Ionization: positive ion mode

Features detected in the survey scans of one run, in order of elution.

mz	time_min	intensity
441.371	14.35	5.1e0
139.993	14.37	2.2e1
540.475	14.37	1.4e1
716.565	14.37	1.0e1
531.418	14.37	1.0e1
137.973	14.37	9.1e0
119.964	14.37	8.6e0
509.428	14.39	1.1e1
147.944	14.42	2.3e1
125.983	14.42	6.1e0
380.362	14.42	4.1e0
746.594	14.44	1.9e1
297.095	14.44	1.4e1
422.402	14.44	1.0e1
702.558	14.45	2.1e1
452.421	14.45	2.1e1
102.098	14.45	1.2e1
628.522	14.45	6.1e0
149.027	14.47	8.1e0
143.000	14.49	2.0e1
512.437	14.49	6.5e0
135.937	14.49	5.1e0
147.941	14.50	1.6e1
133.937	14.50	1.2e1
392.297	14.50	1.1e1
396.358	14.50	8.1e0
367.205	14.52	1.9e1
100.965	14.52	1.2e1
244.896	14.52	1.2e1
281.060	14.52	9.1e0
655.260	14.52	5.8e0
244.902	14.54	1.2e1
267.283	14.54	1.0e1
133.980	14.56	2.1e1
149.032	14.56	1.1e1
183.968	14.56	8.1e0
119.967	14.56	7.8e0
897.501	14.56	3.0e0
141.962	14.57	2.1e1
186.986	14.57	1.5e1
